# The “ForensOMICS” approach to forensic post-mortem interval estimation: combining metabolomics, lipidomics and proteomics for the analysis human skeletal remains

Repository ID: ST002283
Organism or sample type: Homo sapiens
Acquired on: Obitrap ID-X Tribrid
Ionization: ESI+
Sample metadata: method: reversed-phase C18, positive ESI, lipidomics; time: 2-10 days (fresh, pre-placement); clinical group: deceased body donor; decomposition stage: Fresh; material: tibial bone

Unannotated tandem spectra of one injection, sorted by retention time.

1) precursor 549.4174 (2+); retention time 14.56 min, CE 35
data = {133.086: 0.77, 142.091: 0.08, 173.457: 1.00, 173.467: 0.23, 177.112: 0.37, 221.139: 0.23, 265.165: 0.10, 312.479: 0.09, 330.639: 0.08, 365.257: 0.08, 406.252: 0.14, 553.806: 0.09, 591.362: 0.11, 723.436: 0.10}

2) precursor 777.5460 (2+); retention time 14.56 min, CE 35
data = {131.071: 0.10, 133.086: 1.00, 147.350: 0.10, 147.360: 0.24, 173.454: 0.08, 173.463: 0.43, 177.112: 0.38, 221.139: 0.21, 313.309: 0.08, 353.218: 0.09, 357.338: 0.10, 700.131: 0.08, 971.106: 0.08, 1419.768: 0.10}

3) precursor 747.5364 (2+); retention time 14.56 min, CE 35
data = {133.086: 1.00, 173.461: 0.36, 177.112: 0.49, 199.126: 0.09, 207.639: 0.08, 221.139: 0.22, 243.152: 0.08, 309.191: 0.08, 341.343: 0.16, 385.369: 0.11, 739.024: 0.08, 739.525: 0.10, 747.541: 0.20, 1212.871: 0.09}

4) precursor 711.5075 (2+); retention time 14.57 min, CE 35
data = {131.071: 0.07, 133.086: 1.00, 161.118: 0.08, 173.459: 0.52, 175.097: 0.07, 177.112: 0.43, 221.139: 0.27, 265.165: 0.08, 313.310: 0.15, 357.339: 0.12, 703.495: 0.08, 711.504: 0.09, 828.518: 0.08, 1184.847: 0.08}

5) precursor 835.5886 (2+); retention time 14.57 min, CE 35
data = {155.099: 0.10, 173.461: 1.00, 175.097: 0.11, 177.112: 0.55, 199.126: 0.21, 221.139: 0.32, 243.152: 0.10, 341.343: 0.20, 342.346: 0.13, 385.370: 0.14, 827.578: 0.17, 828.077: 0.12, 1345.954: 0.09, 1434.006: 0.15}

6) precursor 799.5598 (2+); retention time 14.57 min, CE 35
data = {133.086: 1.00, 173.455: 0.51, 173.465: 0.41, 177.112: 0.63, 221.139: 0.31, 251.665: 0.11, 283.176: 0.11, 313.311: 0.22, 353.218: 0.17, 357.337: 0.11, 397.243: 0.13, 791.049: 0.12, 799.557: 0.26, 1229.881: 0.12}

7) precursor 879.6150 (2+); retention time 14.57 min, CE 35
data = {147.344: 0.22, 147.354: 0.30, 147.363: 0.31, 173.457: 1.00, 177.112: 0.98, 221.139: 0.37, 226.952: 0.27, 283.175: 0.30, 333.710: 0.18, 341.342: 0.37, 342.346: 0.18, 401.917: 0.18, 1345.949: 0.24, 1679.256: 0.21}

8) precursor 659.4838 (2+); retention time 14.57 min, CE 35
data = {117.091: 0.15, 133.086: 1.00, 173.455: 0.31, 173.465: 0.31, 177.113: 0.42, 199.126: 0.14, 221.139: 0.23, 229.652: 0.09, 685.602: 0.08, 740.462: 0.09, 1036.770: 0.08, 1080.801: 0.10, 1081.801: 0.09, 1124.810: 0.08}

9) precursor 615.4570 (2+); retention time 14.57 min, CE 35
data = {117.091: 0.13, 133.086: 1.00, 173.459: 0.50, 177.113: 0.53, 199.126: 0.11, 221.139: 0.25, 265.165: 0.14, 341.342: 0.16, 385.369: 0.10, 606.943: 0.12, 740.463: 0.11, 767.461: 0.10, 872.546: 0.11, 948.726: 0.12}

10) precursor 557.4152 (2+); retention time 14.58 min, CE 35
data = {117.091: 0.11, 133.086: 1.00, 173.456: 0.33, 173.466: 0.10, 177.112: 0.54, 199.126: 0.10, 221.139: 0.22, 313.311: 0.11, 357.339: 0.08, 372.234: 0.08, 428.264: 0.12, 549.403: 0.12, 679.410: 0.16, 877.668: 0.11}

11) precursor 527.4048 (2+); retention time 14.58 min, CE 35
data = {117.091: 0.09, 131.071: 0.08, 133.086: 1.00, 173.457: 0.57, 173.467: 0.12, 177.113: 0.39, 199.126: 0.10, 221.139: 0.28, 327.203: 0.13, 328.206: 0.11, 384.238: 0.17, 510.410: 0.12, 547.334: 0.08, 679.413: 0.08}

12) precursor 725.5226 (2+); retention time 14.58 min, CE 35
data = {133.086: 1.00, 173.458: 0.48, 173.467: 0.09, 175.097: 0.08, 177.112: 0.51, 199.126: 0.15, 221.139: 0.20, 283.175: 0.10, 341.343: 0.11, 353.218: 0.10, 385.369: 0.11, 725.522: 0.09, 916.562: 0.08, 1124.826: 0.09}

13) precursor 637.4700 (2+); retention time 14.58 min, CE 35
data = {117.091: 0.14, 133.086: 1.00, 155.099: 0.14, 173.461: 0.96, 177.112: 0.53, 221.139: 0.35, 243.151: 0.10, 251.664: 0.10, 341.343: 0.14, 385.370: 0.11, 432.466: 0.12, 740.461: 0.14, 992.746: 0.16, 1080.802: 0.10}

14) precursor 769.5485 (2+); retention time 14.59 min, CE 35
data = {133.086: 1.00, 161.118: 0.10, 173.461: 0.88, 177.113: 0.57, 199.126: 0.14, 221.139: 0.16, 341.342: 0.18, 509.568: 0.09, 769.552: 0.25, 801.692: 0.09, 980.342: 0.10, 1125.820: 0.09, 1191.542: 0.10, 1503.604: 0.12}

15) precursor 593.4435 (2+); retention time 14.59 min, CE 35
data = {117.091: 0.14, 133.086: 1.00, 155.099: 0.10, 173.455: 0.40, 173.464: 0.47, 177.113: 0.56, 199.126: 0.17, 221.139: 0.24, 341.341: 0.11, 385.370: 0.13, 679.409: 0.09, 696.436: 0.10, 706.096: 0.10, 948.720: 0.14}

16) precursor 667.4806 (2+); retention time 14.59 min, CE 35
data = {131.070: 0.09, 133.086: 1.00, 147.347: 0.09, 147.357: 0.18, 147.366: 0.09, 173.460: 0.44, 177.112: 0.44, 199.126: 0.15, 221.139: 0.26, 313.311: 0.18, 667.477: 0.09, 784.492: 0.12, 870.831: 0.09, 1140.828: 0.09}

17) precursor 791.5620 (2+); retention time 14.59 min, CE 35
data = {133.086: 1.00, 173.457: 0.36, 173.466: 0.07, 177.112: 0.49, 199.126: 0.08, 221.139: 0.25, 283.176: 0.10, 341.342: 0.14, 353.218: 0.08, 385.369: 0.09, 783.551: 0.18, 791.568: 0.15, 1048.652: 0.07, 1257.912: 0.07}

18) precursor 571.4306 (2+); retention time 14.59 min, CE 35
data = {117.091: 0.13, 133.086: 1.00, 173.460: 0.56, 177.113: 0.53, 199.126: 0.17, 221.139: 0.34, 309.192: 0.15, 341.343: 0.12, 554.435: 0.15, 591.362: 0.12, 635.384: 0.15, 696.440: 0.16, 740.465: 0.13, 860.665: 0.12}

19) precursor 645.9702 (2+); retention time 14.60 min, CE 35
data = {117.091: 0.13, 133.086: 1.00, 173.459: 0.65, 175.097: 0.11, 177.112: 0.44, 199.126: 0.12, 221.139: 0.31, 265.165: 0.12, 313.311: 0.18, 353.219: 0.09, 357.337: 0.11, 636.954: 0.10, 637.456: 0.09, 1052.763: 0.10}

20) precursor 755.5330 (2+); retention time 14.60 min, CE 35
data = {131.070: 0.10, 133.086: 1.00, 173.456: 0.31, 173.466: 0.16, 177.113: 0.43, 221.139: 0.19, 265.165: 0.09, 309.191: 0.12, 313.311: 0.10, 357.338: 0.12, 747.020: 0.09, 747.520: 0.09, 755.532: 0.18, 1048.646: 0.10}

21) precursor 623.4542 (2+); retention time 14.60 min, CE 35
data = {117.091: 0.12, 133.086: 1.00, 147.362: 0.17, 173.454: 0.10, 173.463: 0.27, 177.113: 0.54, 199.126: 0.17, 221.139: 0.27, 309.192: 0.14, 313.311: 0.16, 357.339: 0.13, 615.444: 0.11, 784.493: 0.12, 1009.749: 0.10}

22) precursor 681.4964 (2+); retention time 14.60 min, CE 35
data = {133.086: 1.00, 173.461: 0.75, 177.112: 0.48, 199.126: 0.11, 221.139: 0.29, 243.151: 0.08, 341.343: 0.12, 385.369: 0.13, 664.457: 0.15, 672.981: 0.09, 673.484: 0.09, 681.495: 0.12, 872.545: 0.12, 1124.828: 0.11}

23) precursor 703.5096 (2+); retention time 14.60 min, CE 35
data = {133.086: 1.00, 173.455: 0.34, 173.465: 0.32, 177.112: 0.53, 184.074: 0.12, 199.125: 0.12, 221.139: 0.29, 265.165: 0.13, 341.344: 0.19, 703.512: 0.23, 872.538: 0.14, 916.569: 0.12, 1124.829: 0.12, 1168.856: 0.13}

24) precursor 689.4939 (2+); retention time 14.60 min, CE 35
data = {131.070: 0.09, 133.086: 1.00, 173.457: 0.63, 173.467: 0.11, 177.113: 0.44, 199.126: 0.09, 221.139: 0.23, 309.192: 0.08, 313.311: 0.08, 353.218: 0.07, 357.337: 0.08, 784.499: 0.09, 872.546: 0.10, 1008.746: 0.09}

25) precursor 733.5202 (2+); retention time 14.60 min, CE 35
data = {133.086: 1.00, 134.089: 0.14, 147.359: 0.16, 173.454: 0.12, 173.463: 0.28, 177.112: 0.38, 199.126: 0.10, 221.139: 0.22, 243.152: 0.10, 309.191: 0.10, 313.311: 0.14, 725.507: 0.12, 726.009: 0.11, 1097.788: 0.14}

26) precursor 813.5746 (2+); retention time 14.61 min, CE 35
data = {155.099: 0.10, 173.457: 1.00, 173.467: 0.21, 177.113: 0.51, 184.074: 0.33, 199.126: 0.10, 221.139: 0.21, 341.342: 0.15, 353.218: 0.09, 397.245: 0.12, 431.805: 0.12, 813.574: 0.28, 895.065: 0.09, 960.597: 0.10}

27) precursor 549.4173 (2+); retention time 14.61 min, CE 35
data = {117.091: 0.11, 133.086: 1.00, 173.461: 0.97, 177.113: 0.45, 221.139: 0.29, 247.258: 0.12, 341.342: 0.11, 385.370: 0.09, 406.250: 0.18, 466.529: 0.10, 490.391: 0.10, 524.594: 0.10, 652.411: 0.11, 696.504: 0.10}

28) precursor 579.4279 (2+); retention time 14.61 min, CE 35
data = {117.091: 0.12, 133.086: 1.00, 173.457: 0.66, 173.467: 0.19, 177.113: 0.49, 199.126: 0.19, 221.139: 0.32, 243.152: 0.11, 313.311: 0.12, 353.217: 0.12, 357.338: 0.12, 696.439: 0.13, 920.686: 0.13, 964.710: 0.14}

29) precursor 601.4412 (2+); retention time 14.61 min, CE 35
data = {117.091: 0.09, 133.086: 0.92, 173.460: 1.00, 177.113: 0.36, 199.126: 0.14, 221.139: 0.26, 229.652: 0.16, 283.176: 0.12, 326.522: 0.08, 679.415: 0.11, 696.442: 0.09, 767.471: 0.10, 810.171: 0.09, 811.492: 0.09}

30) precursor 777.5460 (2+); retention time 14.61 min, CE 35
data = {133.086: 1.00, 147.345: 0.13, 147.354: 0.19, 147.365: 0.18, 173.454: 0.22, 173.464: 0.42, 177.112: 0.46, 199.126: 0.15, 221.139: 0.23, 313.310: 0.26, 353.218: 0.15, 357.337: 0.23, 1048.644: 0.13, 1228.873: 0.20}

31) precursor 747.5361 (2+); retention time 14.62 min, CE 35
data = {131.071: 0.08, 133.086: 1.00, 134.090: 0.07, 173.454: 0.17, 173.464: 0.29, 177.112: 0.46, 199.126: 0.11, 221.139: 0.35, 265.165: 0.11, 341.342: 0.21, 385.369: 0.15, 739.022: 0.08, 1124.827: 0.10, 1168.854: 0.07}

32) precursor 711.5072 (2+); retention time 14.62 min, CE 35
data = {124.081: 0.09, 133.086: 1.00, 134.089: 0.09, 173.462: 0.48, 177.112: 0.52, 199.126: 0.12, 221.139: 0.21, 243.152: 0.11, 313.311: 0.21, 353.218: 0.10, 357.339: 0.14, 702.993: 0.11, 711.507: 0.19, 1228.877: 0.09}

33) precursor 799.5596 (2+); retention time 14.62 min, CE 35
data = {133.086: 1.00, 147.360: 0.09, 173.455: 0.09, 173.465: 0.12, 175.097: 0.08, 177.112: 0.56, 221.139: 0.25, 283.176: 0.13, 309.191: 0.13, 313.311: 0.14, 353.219: 0.09, 357.337: 0.10, 791.545: 0.09, 799.559: 0.30}

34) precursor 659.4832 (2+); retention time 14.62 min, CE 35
data = {117.091: 0.15, 133.086: 1.00, 155.100: 0.09, 173.453: 0.12, 173.462: 0.51, 177.113: 0.56, 199.125: 0.11, 221.139: 0.19, 309.192: 0.11, 341.343: 0.11, 385.370: 0.08, 642.488: 0.08, 992.752: 0.13, 1036.773: 0.13}

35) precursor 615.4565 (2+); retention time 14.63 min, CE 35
data = {117.091: 0.10, 133.086: 1.00, 173.457: 0.61, 173.467: 0.14, 177.113: 0.49, 199.126: 0.19, 221.139: 0.19, 243.152: 0.12, 341.343: 0.16, 353.219: 0.15, 397.247: 0.12, 696.438: 0.12, 784.492: 0.13, 992.746: 0.14}

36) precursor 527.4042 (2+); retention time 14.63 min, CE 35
data = {133.086: 1.00, 173.454: 0.22, 173.464: 0.58, 177.113: 0.53, 199.126: 0.14, 221.139: 0.33, 327.203: 0.13, 384.238: 0.16, 492.310: 0.10, 510.411: 0.15, 547.337: 0.17, 608.391: 0.12, 608.697: 0.10, 973.466: 0.10}

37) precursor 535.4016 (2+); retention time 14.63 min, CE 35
data = {133.086: 1.00, 173.459: 0.99, 177.113: 0.61, 199.126: 0.20, 221.139: 0.46, 265.166: 0.14, 313.311: 0.16, 356.745: 0.12, 368.935: 0.11, 406.249: 0.23, 547.333: 0.11, 635.384: 0.13, 696.436: 0.12, 1027.488: 0.11}

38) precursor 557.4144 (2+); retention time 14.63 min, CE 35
data = {117.091: 0.13, 133.086: 1.00, 173.457: 0.98, 173.467: 0.20, 177.113: 0.43, 199.126: 0.13, 221.139: 0.35, 309.191: 0.10, 313.311: 0.15, 372.233: 0.12, 591.357: 0.10, 593.635: 0.09, 772.592: 0.10, 964.726: 0.10}

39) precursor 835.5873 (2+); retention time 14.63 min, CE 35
data = {147.336: 0.24, 147.347: 0.19, 147.356: 0.46, 147.366: 0.28, 147.375: 0.18, 173.459: 1.00, 177.112: 0.75, 221.139: 0.39, 301.052: 0.18, 341.343: 0.25, 397.245: 0.21, 692.781: 0.21, 1301.942: 0.23, 1433.988: 0.22}

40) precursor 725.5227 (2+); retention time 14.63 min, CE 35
data = {131.070: 0.10, 133.086: 1.00, 173.456: 0.31, 173.465: 0.19, 177.113: 0.57, 199.126: 0.11, 221.139: 0.32, 229.652: 0.10, 341.343: 0.14, 397.245: 0.11, 725.522: 0.19, 872.545: 0.08, 1169.853: 0.09, 1212.874: 0.10}

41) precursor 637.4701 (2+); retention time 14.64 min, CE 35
data = {117.091: 0.10, 131.070: 0.12, 133.086: 1.00, 173.456: 0.53, 173.464: 0.43, 173.470: 0.14, 177.112: 0.54, 199.126: 0.16, 221.139: 0.32, 309.191: 0.15, 341.343: 0.18, 872.545: 0.14, 948.720: 0.20, 992.751: 0.11}

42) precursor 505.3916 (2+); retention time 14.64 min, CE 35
data = {117.091: 0.08, 133.086: 1.00, 173.455: 0.30, 173.465: 0.30, 177.112: 0.53, 199.126: 0.16, 221.139: 0.30, 243.152: 0.09, 362.223: 0.33, 362.725: 0.17, 503.308: 0.14, 547.334: 0.16, 591.360: 0.13, 635.387: 0.10}

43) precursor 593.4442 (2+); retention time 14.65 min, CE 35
data = {117.091: 0.11, 133.086: 1.00, 173.456: 0.65, 173.465: 0.33, 177.112: 0.52, 192.398: 0.09, 199.126: 0.11, 221.139: 0.18, 341.342: 0.09, 385.368: 0.11, 573.360: 0.09, 850.085: 0.09, 893.548: 0.10, 904.696: 0.12}

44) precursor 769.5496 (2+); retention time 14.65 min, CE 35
data = {133.086: 1.00, 173.455: 0.41, 173.464: 0.64, 177.112: 0.43, 221.139: 0.17, 265.166: 0.11, 341.343: 0.14, 385.369: 0.09, 761.031: 0.11, 960.590: 0.11, 1005.628: 0.10, 1124.809: 0.09, 1377.086: 0.12, 1388.930: 0.10}

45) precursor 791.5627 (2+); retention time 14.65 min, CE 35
data = {133.086: 1.00, 173.453: 0.11, 173.463: 0.64, 177.112: 0.58, 199.126: 0.09, 221.138: 0.17, 251.665: 0.10, 265.165: 0.12, 309.191: 0.09, 341.342: 0.13, 385.370: 0.11, 493.392: 0.13, 783.043: 0.11, 1368.062: 0.10}

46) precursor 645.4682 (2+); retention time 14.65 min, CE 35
data = {117.091: 0.11, 133.086: 1.00, 134.089: 0.08, 173.456: 0.35, 173.466: 0.14, 177.112: 0.46, 199.126: 0.10, 221.139: 0.19, 283.175: 0.07, 313.311: 0.10, 357.338: 0.13, 740.465: 0.07, 828.519: 0.11, 872.540: 0.07}

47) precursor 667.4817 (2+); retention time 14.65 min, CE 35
data = {133.086: 1.00, 147.354: 0.13, 173.455: 0.14, 173.465: 0.17, 177.112: 0.63, 199.126: 0.12, 221.139: 0.31, 265.165: 0.11, 309.192: 0.11, 313.311: 0.14, 353.219: 0.10, 357.335: 0.10, 658.968: 0.19, 784.494: 0.11}

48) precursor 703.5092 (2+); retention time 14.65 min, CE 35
data = {133.086: 1.00, 173.460: 0.70, 175.097: 0.08, 177.112: 0.56, 199.126: 0.14, 221.139: 0.25, 243.151: 0.09, 251.665: 0.08, 283.176: 0.07, 341.343: 0.15, 385.370: 0.13, 695.497: 0.09, 1049.659: 0.07, 1080.807: 0.07}

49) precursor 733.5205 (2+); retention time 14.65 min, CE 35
data = {133.086: 1.00, 173.453: 0.14, 173.463: 0.54, 175.097: 0.09, 177.112: 0.35, 199.126: 0.12, 221.139: 0.33, 265.166: 0.13, 309.191: 0.11, 313.310: 0.16, 357.338: 0.10, 1052.760: 0.08, 1140.813: 0.11, 1229.878: 0.09}

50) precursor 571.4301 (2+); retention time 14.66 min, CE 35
data = {117.091: 0.16, 133.086: 1.00, 147.350: 0.12, 147.360: 0.20, 173.458: 0.45, 177.112: 0.59, 199.126: 0.24, 221.139: 0.33, 265.165: 0.12, 341.343: 0.15, 547.331: 0.13, 554.437: 0.12, 635.392: 0.12, 784.488: 0.11}

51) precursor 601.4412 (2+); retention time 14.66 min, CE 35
data = {117.091: 0.12, 133.086: 1.00, 173.454: 0.14, 173.463: 0.39, 177.112: 0.51, 199.126: 0.20, 221.139: 0.21, 283.176: 0.09, 309.191: 0.09, 353.218: 0.10, 357.338: 0.14, 592.928: 0.09, 679.415: 0.09, 876.664: 0.09}

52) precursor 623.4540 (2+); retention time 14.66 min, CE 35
data = {117.091: 0.17, 133.086: 1.00, 173.455: 0.19, 173.464: 0.21, 177.112: 0.54, 199.126: 0.14, 221.139: 0.23, 265.165: 0.09, 309.192: 0.11, 313.311: 0.15, 353.218: 0.14, 357.338: 0.12, 828.521: 0.09, 872.547: 0.11}

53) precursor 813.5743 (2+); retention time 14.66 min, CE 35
data = {173.458: 0.60, 175.097: 0.09, 177.112: 0.47, 184.074: 1.00, 199.126: 0.10, 221.139: 0.24, 265.165: 0.11, 341.342: 0.14, 385.370: 0.18, 805.060: 0.11, 805.564: 0.10, 813.576: 0.19, 1048.650: 0.11, 1092.672: 0.11}

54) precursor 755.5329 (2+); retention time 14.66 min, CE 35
data = {131.070: 0.09, 133.086: 1.00, 173.456: 0.17, 177.112: 0.54, 199.126: 0.12, 221.139: 0.27, 283.176: 0.09, 313.311: 0.16, 353.218: 0.09, 357.338: 0.14, 755.534: 0.13, 1004.621: 0.10, 1048.648: 0.09, 1229.874: 0.09}

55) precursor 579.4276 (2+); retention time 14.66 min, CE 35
data = {117.091: 0.13, 133.086: 1.00, 173.461: 0.83, 177.112: 0.65, 199.125: 0.13, 221.139: 0.32, 265.165: 0.13, 313.311: 0.19, 450.278: 0.15, 652.411: 0.10, 679.413: 0.09, 696.443: 0.09, 785.495: 0.10, 964.716: 0.09}

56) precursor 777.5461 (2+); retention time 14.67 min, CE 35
data = {133.086: 1.00, 147.361: 0.16, 155.099: 0.07, 173.461: 0.34, 177.113: 0.56, 221.139: 0.25, 229.652: 0.08, 243.152: 0.10, 283.176: 0.08, 309.191: 0.08, 313.311: 0.20, 353.217: 0.09, 357.338: 0.10, 397.246: 0.09}

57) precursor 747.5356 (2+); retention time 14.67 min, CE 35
data = {133.086: 1.00, 173.454: 0.09, 173.463: 0.37, 175.097: 0.09, 177.113: 0.62, 199.126: 0.14, 221.139: 0.27, 283.176: 0.10, 309.192: 0.08, 341.342: 0.20, 385.369: 0.11, 916.569: 0.11, 961.603: 0.09, 1257.910: 0.10}

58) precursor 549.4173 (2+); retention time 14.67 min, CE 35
data = {117.091: 0.12, 133.086: 1.00, 173.458: 0.65, 177.113: 0.60, 199.126: 0.13, 221.139: 0.26, 265.165: 0.15, 341.343: 0.12, 353.218: 0.17, 406.251: 0.18, 406.751: 0.11, 591.359: 0.15, 635.384: 0.15, 696.439: 0.13}

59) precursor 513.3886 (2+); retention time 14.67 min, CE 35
data = {102.068: 0.12, 133.086: 1.00, 147.358: 0.18, 155.099: 0.11, 173.463: 0.32, 177.112: 0.52, 199.125: 0.13, 221.139: 0.25, 243.152: 0.10, 327.202: 0.13, 328.206: 0.15, 496.394: 0.11, 503.308: 0.10, 547.335: 0.10}

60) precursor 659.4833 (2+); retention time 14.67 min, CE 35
data = {117.091: 0.13, 131.071: 0.07, 133.086: 1.00, 173.454: 0.15, 173.464: 0.33, 177.112: 0.42, 199.126: 0.11, 221.139: 0.22, 251.665: 0.08, 341.342: 0.13, 650.965: 0.07, 651.472: 0.07, 1080.806: 0.08, 1168.858: 0.07}

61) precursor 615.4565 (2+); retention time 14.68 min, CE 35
data = {117.091: 0.17, 131.070: 0.09, 133.086: 1.00, 173.459: 0.74, 177.113: 0.50, 221.139: 0.17, 309.192: 0.12, 341.342: 0.11, 385.370: 0.10, 598.465: 0.10, 652.415: 0.10, 740.472: 0.10, 811.491: 0.10, 1037.777: 0.16}

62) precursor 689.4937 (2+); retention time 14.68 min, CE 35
data = {131.070: 0.09, 133.086: 1.00, 134.089: 0.08, 173.459: 0.35, 177.113: 0.41, 199.126: 0.14, 221.139: 0.29, 243.152: 0.07, 309.192: 0.07, 313.311: 0.16, 357.338: 0.10, 916.570: 0.07, 1008.746: 0.06, 1184.850: 0.08}

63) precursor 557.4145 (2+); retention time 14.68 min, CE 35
data = {117.091: 0.11, 133.086: 1.00, 173.457: 0.84, 173.467: 0.18, 177.112: 0.53, 199.126: 0.11, 221.139: 0.33, 265.165: 0.09, 313.311: 0.13, 357.336: 0.09, 428.264: 0.14, 591.362: 0.09, 696.437: 0.11, 859.334: 0.10}

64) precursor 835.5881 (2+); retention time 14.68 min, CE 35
data = {161.118: 0.10, 173.456: 1.00, 173.466: 0.36, 177.112: 0.76, 221.139: 0.21, 309.192: 0.10, 342.346: 0.21, 432.303: 0.10, 697.562: 0.12, 819.600: 0.12, 1214.663: 0.11, 1229.624: 0.11, 1306.939: 0.12, 1345.956: 0.21}

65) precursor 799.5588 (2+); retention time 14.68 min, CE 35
data = {133.086: 1.00, 147.362: 0.14, 173.461: 0.31, 177.113: 0.58, 184.074: 0.10, 199.126: 0.12, 221.139: 0.25, 309.192: 0.10, 313.311: 0.14, 357.338: 0.11, 791.547: 0.10, 799.561: 0.16, 1272.892: 0.11, 1273.901: 0.08}

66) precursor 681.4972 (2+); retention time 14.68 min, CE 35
data = {133.086: 1.00, 173.457: 0.41, 173.466: 0.09, 177.112: 0.46, 199.126: 0.12, 221.139: 0.24, 341.343: 0.12, 385.369: 0.08, 496.271: 0.10, 664.460: 0.13, 681.493: 0.13, 828.519: 0.10, 872.541: 0.08, 1036.776: 0.09}

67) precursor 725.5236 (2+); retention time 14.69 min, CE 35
data = {133.086: 1.00, 173.455: 0.20, 173.464: 0.25, 175.097: 0.09, 177.112: 0.56, 221.139: 0.31, 309.191: 0.10, 341.342: 0.15, 353.218: 0.13, 385.369: 0.12, 717.009: 0.10, 725.524: 0.09, 916.568: 0.12, 960.597: 0.12}

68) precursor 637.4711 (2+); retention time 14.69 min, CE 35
data = {117.091: 0.11, 133.086: 1.00, 173.458: 0.61, 177.112: 0.56, 199.125: 0.23, 221.139: 0.34, 309.192: 0.12, 341.343: 0.16, 385.370: 0.10, 723.441: 0.10, 767.468: 0.09, 948.721: 0.12, 1036.772: 0.12, 1037.778: 0.09}

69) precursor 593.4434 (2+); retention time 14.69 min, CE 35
data = {133.086: 1.00, 173.453: 0.12, 173.462: 0.82, 177.113: 0.46, 199.125: 0.10, 221.139: 0.15, 311.110: 0.08, 331.029: 0.09, 341.342: 0.09, 353.220: 0.09, 385.372: 0.10, 585.895: 0.08, 652.411: 0.13, 679.416: 0.10}

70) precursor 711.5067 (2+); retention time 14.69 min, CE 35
data = {131.071: 0.09, 133.086: 1.00, 173.453: 0.10, 173.463: 0.48, 177.112: 0.50, 221.139: 0.28, 309.191: 0.10, 313.311: 0.21, 357.338: 0.14, 702.993: 0.13, 711.506: 0.19, 916.568: 0.11, 1140.811: 0.09, 1141.820: 0.09}

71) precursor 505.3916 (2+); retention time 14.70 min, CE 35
data = {133.086: 1.00, 173.456: 0.29, 173.465: 0.19, 177.112: 0.58, 199.125: 0.17, 221.139: 0.39, 353.218: 0.09, 362.224: 0.25, 362.725: 0.17, 503.307: 0.16, 547.334: 0.18, 591.359: 0.12, 592.367: 0.11, 635.387: 0.12}

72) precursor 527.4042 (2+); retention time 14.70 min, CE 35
data = {133.086: 1.00, 133.092: 0.13, 173.457: 0.69, 173.466: 0.10, 177.112: 0.65, 199.126: 0.25, 207.640: 0.10, 221.139: 0.27, 384.238: 0.26, 384.738: 0.10, 547.334: 0.14, 635.390: 0.15, 652.412: 0.18, 679.415: 0.14}

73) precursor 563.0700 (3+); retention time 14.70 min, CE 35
data = {147.341: 0.21, 147.350: 0.38, 147.360: 0.60, 147.371: 0.19, 147.380: 0.23, 173.455: 0.62, 173.465: 0.49, 177.112: 1.00, 199.127: 0.30, 221.139: 0.59, 242.739: 0.20, 274.848: 0.20, 293.053: 0.21, 680.598: 0.19}

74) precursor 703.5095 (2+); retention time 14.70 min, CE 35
data = {133.086: 1.00, 173.461: 0.57, 177.112: 0.51, 221.139: 0.42, 243.152: 0.12, 283.176: 0.12, 309.191: 0.09, 341.342: 0.16, 385.369: 0.12, 695.499: 0.10, 703.509: 0.11, 916.568: 0.12, 1036.771: 0.10, 1080.797: 0.09}

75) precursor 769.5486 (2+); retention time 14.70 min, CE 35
data = {133.086: 1.00, 173.457: 0.34, 177.112: 0.45, 199.126: 0.08, 221.139: 0.25, 229.652: 0.08, 265.165: 0.08, 309.192: 0.13, 341.342: 0.16, 353.219: 0.09, 385.370: 0.07, 761.536: 0.12, 769.546: 0.18, 916.570: 0.09}

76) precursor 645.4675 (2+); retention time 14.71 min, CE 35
data = {117.091: 0.12, 133.086: 1.00, 173.454: 0.11, 173.464: 0.29, 177.112: 0.62, 199.126: 0.13, 221.139: 0.27, 309.192: 0.11, 313.312: 0.12, 636.952: 0.09, 637.453: 0.09, 872.541: 0.12, 964.717: 0.10, 1008.742: 0.11}

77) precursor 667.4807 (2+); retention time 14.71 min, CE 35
data = {133.086: 1.00, 173.458: 0.47, 177.112: 0.56, 199.126: 0.11, 221.139: 0.33, 313.310: 0.15, 357.336: 0.10, 658.966: 0.09, 659.468: 0.08, 784.491: 0.12, 872.549: 0.10, 916.568: 0.10, 1008.741: 0.09, 1052.771: 0.08}

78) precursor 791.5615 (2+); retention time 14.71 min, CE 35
data = {133.086: 1.00, 173.459: 0.59, 177.112: 0.57, 199.126: 0.11, 221.139: 0.22, 309.192: 0.10, 341.342: 0.19, 353.218: 0.11, 385.369: 0.10, 783.551: 0.19, 791.573: 0.22, 1048.655: 0.11, 1257.905: 0.14, 1300.932: 0.10}

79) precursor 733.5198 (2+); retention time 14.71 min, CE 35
data = {131.070: 0.08, 133.086: 1.00, 147.355: 0.10, 173.464: 0.14, 177.112: 0.48, 199.125: 0.10, 221.139: 0.18, 309.191: 0.09, 313.311: 0.14, 357.337: 0.12, 725.506: 0.07, 1004.625: 0.08, 1096.792: 0.08, 1229.877: 0.09}

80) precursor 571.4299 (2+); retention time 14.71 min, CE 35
data = {133.086: 1.00, 173.455: 0.95, 173.465: 0.99, 177.112: 0.76, 199.125: 0.22, 212.797: 0.15, 221.139: 0.49, 277.561: 0.16, 385.370: 0.16, 428.262: 0.24, 587.936: 0.17, 652.414: 0.21, 905.698: 0.16, 1073.757: 0.16}

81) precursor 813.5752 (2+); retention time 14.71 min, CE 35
data = {173.458: 1.00, 175.097: 0.10, 177.113: 0.45, 184.073: 0.08, 199.126: 0.10, 221.139: 0.26, 265.164: 0.10, 309.190: 0.10, 341.342: 0.13, 353.220: 0.09, 385.369: 0.11, 805.562: 0.12, 813.573: 0.38, 1477.431: 0.09}

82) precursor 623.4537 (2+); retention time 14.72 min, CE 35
data = {117.091: 0.15, 124.081: 0.09, 133.086: 1.00, 173.456: 0.32, 173.466: 0.11, 177.112: 0.48, 199.126: 0.12, 221.139: 0.27, 313.311: 0.16, 397.245: 0.10, 614.938: 0.10, 784.495: 0.12, 1008.740: 0.10, 1052.766: 0.11}

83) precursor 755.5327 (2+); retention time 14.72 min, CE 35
data = {133.086: 1.00, 173.459: 0.43, 177.112: 0.55, 199.126: 0.11, 221.139: 0.26, 243.152: 0.10, 313.311: 0.13, 353.218: 0.12, 357.338: 0.15, 755.533: 0.25, 1184.845: 0.09, 1228.870: 0.10, 1272.896: 0.12, 1316.924: 0.09}

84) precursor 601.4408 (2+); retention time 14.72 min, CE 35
data = {117.091: 0.12, 133.086: 1.00, 134.090: 0.09, 147.352: 0.15, 147.364: 0.11, 173.459: 0.42, 177.112: 0.42, 199.126: 0.15, 221.139: 0.24, 243.151: 0.12, 309.191: 0.12, 313.311: 0.14, 357.338: 0.11, 767.463: 0.10}

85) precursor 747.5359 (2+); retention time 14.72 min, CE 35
data = {133.086: 1.00, 173.463: 0.19, 177.113: 0.51, 199.126: 0.12, 221.139: 0.31, 283.176: 0.11, 341.342: 0.17, 385.369: 0.09, 739.023: 0.16, 739.523: 0.10, 747.541: 0.26, 872.542: 0.10, 1168.849: 0.10, 1213.882: 0.09}

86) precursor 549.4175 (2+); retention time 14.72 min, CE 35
data = {117.091: 0.12, 133.086: 1.00, 173.455: 0.27, 173.464: 0.34, 177.112: 0.59, 199.126: 0.17, 221.139: 0.19, 341.342: 0.12, 385.368: 0.14, 406.248: 0.11, 547.335: 0.12, 635.384: 0.16, 679.411: 0.13, 696.440: 0.10}

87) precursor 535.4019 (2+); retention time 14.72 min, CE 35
data = {117.091: 0.09, 133.086: 1.00, 173.464: 0.11, 177.112: 0.52, 199.126: 0.17, 221.139: 0.30, 243.152: 0.11, 313.311: 0.12, 406.250: 0.15, 547.333: 0.08, 591.360: 0.09, 635.387: 0.10, 652.413: 0.08, 696.439: 0.08}

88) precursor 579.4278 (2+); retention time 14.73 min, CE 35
data = {117.091: 0.14, 131.070: 0.09, 133.086: 1.00, 173.461: 0.50, 177.113: 0.53, 199.126: 0.18, 221.139: 0.19, 243.152: 0.11, 313.311: 0.11, 353.218: 0.09, 357.337: 0.09, 450.277: 0.11, 740.467: 0.14, 784.493: 0.11}

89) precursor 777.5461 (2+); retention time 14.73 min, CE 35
data = {131.070: 0.10, 133.086: 1.00, 134.089: 0.10, 147.355: 0.15, 173.459: 0.35, 177.112: 0.50, 199.125: 0.09, 221.139: 0.24, 265.165: 0.09, 283.175: 0.12, 313.310: 0.11, 357.338: 0.13, 769.535: 0.13, 1141.824: 0.13}

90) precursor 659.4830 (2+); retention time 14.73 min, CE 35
data = {117.091: 0.20, 131.071: 0.11, 133.086: 1.00, 173.453: 0.14, 173.462: 0.67, 177.112: 0.54, 221.139: 0.34, 265.166: 0.11, 341.342: 0.10, 459.282: 0.08, 651.473: 0.12, 855.519: 0.11, 1036.771: 0.14, 1073.374: 0.08}

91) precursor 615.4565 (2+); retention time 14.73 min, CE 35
data = {117.091: 0.10, 133.086: 1.00, 173.455: 0.24, 173.464: 0.31, 177.112: 0.45, 199.125: 0.12, 221.139: 0.24, 265.166: 0.07, 353.219: 0.07, 385.367: 0.07, 679.410: 0.07, 740.466: 0.14, 811.494: 0.08, 872.546: 0.07}
